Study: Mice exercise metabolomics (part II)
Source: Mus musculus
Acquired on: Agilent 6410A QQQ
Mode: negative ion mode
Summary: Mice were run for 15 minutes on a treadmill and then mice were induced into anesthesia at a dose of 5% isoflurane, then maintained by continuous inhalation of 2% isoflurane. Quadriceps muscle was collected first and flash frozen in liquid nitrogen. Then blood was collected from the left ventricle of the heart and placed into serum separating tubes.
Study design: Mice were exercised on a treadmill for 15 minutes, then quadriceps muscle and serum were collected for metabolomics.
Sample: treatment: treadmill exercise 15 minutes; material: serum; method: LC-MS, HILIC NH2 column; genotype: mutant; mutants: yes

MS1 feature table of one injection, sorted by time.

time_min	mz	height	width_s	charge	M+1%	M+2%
15.20	309.080	2.0e3	13	-	-	-
15.20	274.054	1.7e3	14	-	-	-
15.20	380.011	1.6e3	14	-	-	-
15.20	800.962	9.6e2	11	-	-	-
15.20	321.088	8.0e2	15	-	-	-
15.22	689.074	3.3e3	10	1	34	28
15.22	1093.419	3.1e3	7	1	67	37
15.22	401.992	2.7e3	15	1	19	59
15.22	128.038	1.8e3	17	-	-	-
15.22	477.918	1.4e3	14	-	-	-
15.22	495.889	1.3e3	14	-	-	-
15.22	475.924	1.2e3	15	-	-	-
15.22	177.038	1.2e3	17	-	-	-
15.22	260.092	1.2e3	16	-	-	-
15.22	503.278	1.2e3	24	-	-	-
15.22	531.848	1.0e3	14	-	-	-
15.22	802.957	9.6e2	9	-	-	-
15.22	564.198	9.5e2	8	2	53	-
15.22	513.295	8.8e2	15	-	-	-
15.22	711.057	8.2e2	10	-	-	-
15.22	529.854	8.1e2	16	-	-	-
15.24	493.893	3.2e3	14	-	-	-
15.24	727.026	2.0e3	13	1	40	44
15.24	567.825	1.5e3	9	-	-	-
15.24	383.990	1.4e3	13	-	-	-
15.24	366.018	1.3e3	15	-	-	-
15.24	304.064	1.2e3	38	-	-	-
15.24	421.957	1.1e3	16	-	-	-
15.24	673.101	9.1e2	12	-	-	-
15.25	143.048	2.4e3	14	-	-	-
15.25	228.101	1.6e3	16	-	-	-
15.25	1040.038	9.5e2	119	-	-	-
15.25	388.132	8.7e2	23	-	-	-
15.25	196.930	7.9e2	15	-	-	-
15.27	288.069	1.9e3	18	-	-	-
15.27	569.824	8.0e2	9	-	-	-
15.29	488.280	9.1e2	44	-	-	-
15.29	501.266	8.3e2	31	-	-	-
15.29	515.284	8.3e2	15	-	-	-
15.29	569.818	7.9e2	15	-	-	-
15.30	286.914	9.8e2	29	-	-	-
15.30	635.357	8.9e2	25	-	-	-
15.30	318.081	8.8e2	11	-	-	-
15.30	210.926	8.8e2	7	-	-	-
15.32	285.105	8.1e2	10	-	-	-
15.34	489.279	1.3e3	23	-	-	-
15.34	752.124	8.6e2	12	-	-	-
15.37	274.053	1.5e3	5	-	-	-
15.37	714.166	1.4e3	15	1	43	-
15.37	210.930	1.1e3	7	-	-	-
15.39	171.139	1.1e3	25	-	-	-
15.39	339.033	8.8e2	11	-	-	-
15.42	199.807	1.6e3	52	-	-	-
15.42	156.915	8.5e2	14	-	-	-
15.45	470.257	1.1e3	58	-	-	-
15.45	225.098	9.1e2	21	-	-	-
15.45	134.934	8.6e2	6	-	-	-
15.47	331.105	9.0e2	20	-	-	-
15.47	136.895	8.4e2	29	-	-	-
15.49	302.784	7.8e2	5	-	-	-
15.50	196.925	8.1e2	30	-	-	-
15.52	154.918	3.5e3	39	-	-	-
15.52	274.057	1.6e3	5	-	-	-
15.54	403.199	2.1e3	9	-	-	-
15.54	433.296	8.4e2	34	-	-	-
15.55	318.079	1.4e3	11	-	-	-
15.55	94.983	1.0e3	36	-	-	-
15.55	375.170	1.0e3	6	-	-	-
15.55	327.017	7.9e2	26	-	-	-
15.57	134.898	3.0e3	47	-	-	-
15.57	238.862	1.0e3	43	-	-	-
15.57	156.914	9.5e2	31	-	-	-
15.57	258.922	9.1e2	29	-	-	-
15.59	315.180	1.1e3	8	-	-	-
15.60	136.893	1.1e3	45	-	-	-
15.62	339.038	1.0e3	22	-	-	-
15.64	172.884	9.0e2	21	-	-	-
15.64	90.938	8.0e2	14	-	-	-
15.64	292.829	7.9e2	17	-	-	-
15.65	286.915	1.5e3	41	-	-	-
15.65	331.107	9.8e2	27	-	-	-
15.69	116.963	1.4e3	23	-	-	-
15.69	210.929	1.4e3	11	-	-	-
15.69	503.275	9.7e2	19	-	-	-
15.69	250.979	9.7e2	38	-	-	-
15.69	206.869	9.6e2	9	-	-	-
15.69	346.034	8.2e2	12	-	-	-
15.70	208.936	2.2e3	49	-	-	-
15.70	318.081	7.9e2	13	-	-	-
15.74	308.073	1.3e3	9	-	-	-
15.74	245.115	1.2e3	12	-	-	-
15.74	203.072	1.1e3	7	-	-	-
15.74	327.019	8.9e2	19	-	-	-
15.74	285.105	8.7e2	20	-	-	-
15.74	288.912	8.6e2	6	-	-	-
15.74	444.243	8.4e2	29	-	-	-
15.74	276.051	7.9e2	26	-	-	-
15.75	489.278	9.7e2	23	-	-	-
15.79	274.055	1.6e3	29	-	-	-
15.79	203.068	1.2e3	8	-	-	-
15.80	232.926	2.7e3	34	1	21	-
15.80	217.090	7.7e2	10	-	-	-
15.82	157.125	1.7e3	37	-	-	-
15.84	399.103	1.9e3	8	-	-	-
15.84	143.110	1.1e3	41	-	-	-
15.84	263.115	7.8e2	5	-	-	-
15.85	339.036	1.1e3	19	-	-	-
15.85	263.049	9.9e2	24	-	-	-
15.85	192.958	9.5e2	25	-	-	-
15.85	285.101	9.3e2	11	-	-	-
15.87	156.993	1.5e3	16	-	-	-
15.87	325.168	1.3e3	16	-	-	-
15.87	198.905	9.1e2	14	-	-	-
15.89	189.057	1.5e3	6	-	-	-
15.89	345.091	1.3e3	12	-	-	-
15.89	293.118	1.1e3	12	-	-	-
15.90	243.160	1.0e3	8	-	-	-
15.92	232.924	2.6e3	7	-	-	-
15.92	72.972	1.2e3	25	-	-	-
15.92	136.935	1.1e3	14	-	-	-
15.92	205.074	8.2e2	7	-	-	-
15.92	192.905	8.1e2	24	-	-	-
15.92	210.031	8.1e2	6	-	-	-
15.94	130.054	3.5e3	7	-	-	-
15.94	156.991	1.7e3	8	-	-	-
15.94	246.891	9.5e2	28	-	-	-
15.95	261.061	1.4e3	12	-	-	-
15.97	154.946	3.1e3	56	-	-	-
15.97	176.048	1.3e3	91	-	-	-
15.97	156.995	1.2e3	5	-	-	-
15.97	171.142	1.0e3	24	-	-	-
15.97	217.109	1.0e3	8	-	-	-
15.97	115.078	9.5e2	81	-	-	-
15.97	503.282	8.3e2	9	-	-	-
15.99	215.132	1.7e3	7	-	-	-
15.99	248.046	1.2e3	6	-	-	-
16.00	161.049	2.3e3	5	-	-	-
16.00	274.061	1.1e3	6	-	-	-
16.00	201.117	1.0e3	6	-	-	-
16.02	173.087	2.2e3	5	-	-	-
16.04	148.042	1.6e3	7	-	-	-
16.04	228.856	1.0e3	4	-	-	-
16.04	263.053	7.9e2	14	-	-	-
16.05	197.818	2.2e3	11	-	-	-
16.05	313.055	1.9e3	6	-	-	-
16.05	651.104	1.2e3	7	1	26	-
16.05	141.027	9.1e2	12	-	-	-
16.05	687.080	7.8e2	6	-	-	-
16.07	162.850	1.2e3	11	-	-	-
16.07	177.049	9.1e2	16	-	-	-
16.09	344.043	1.9e3	11	-	-	-
16.09	117.028	1.2e3	7	-	-	-
16.09	433.303	9.3e2	29	-	-	-
16.09	94.988	7.7e2	23	-	-	-
16.09	192.967	7.7e2	10	-	-	-
16.10	157.133	1.5e3	19	-	-	-
16.10	112.907	1.1e3	7	-	-	-
16.10	279.044	8.3e2	6	-	-	-
16.12	71.024	3.5e3	7	-	-	-
16.12	154.926	3.1e3	10	-	-	-
16.12	74.034	2.5e3	6	-	-	-
16.12	283.274	2.0e3	22	1	23	-
16.12	170.981	1.5e3	7	-	-	-
16.12	108.912	1.2e3	10	-	-	-
16.12	230.856	9.3e2	11	-	-	-
16.14	136.037	1.8e3	7	-	-	-
16.14	564.069	1.3e3	9	-	-	-
16.14	236.999	1.2e3	10	-	-	-
16.14	110.909	1.1e3	9	-	-	-
16.14	587.103	1.1e3	8	1	35	-
16.14	629.143	1.0e3	8	-	-	-
16.14	275.034	9.6e2	6	-	-	-
16.14	92.939	8.3e2	7	-	-	-
16.14	152.057	8.0e2	9	-	-	-
16.15	132.947	2.2e3	23	-	-	-
16.15	138.952	1.3e3	11	-	-	-
16.15	116.972	1.2e3	10	-	-	-
16.15	624.062	1.1e3	9	-	-	-
16.15	310.807	8.8e2	11	-	-	-
16.15	72.979	8.8e2	9	-	-	-
16.17	572.086	3.4e3	10	1	20	-
16.17	232.936	1.7e3	5	-	-	-
16.17	536.077	9.4e2	8	-	-	-
16.17	171.148	8.1e2	13	-	-	-
16.19	610.044	1.0e3	6	-	-	-
16.19	307.088	1.0e3	12	-	-	-
16.19	542.076	1.0e3	6	-	-	-
16.19	136.945	9.2e2	9	-	-	-
16.19	90.945	8.5e2	6	-	-	-
16.19	228.861	7.8e2	6	-	-	-
16.19	256.247	7.8e2	11	-	-	-
16.20	154.956	2.7e3	12	-	-	-
16.22	259.031	1.4e3	5	-	-	-
16.22	274.063	1.0e3	4	-	-	-
16.24	59.022	2.5e3	23	-	-	-
16.24	261.058	1.5e3	12	-	-	-
16.24	243.037	1.0e3	11	-	-	-
16.24	306.995	8.1e2	6	-	-	-
16.25	644.035	3.1e3	9	1	22	-
16.25	560.083	1.1e3	8	-	-	-
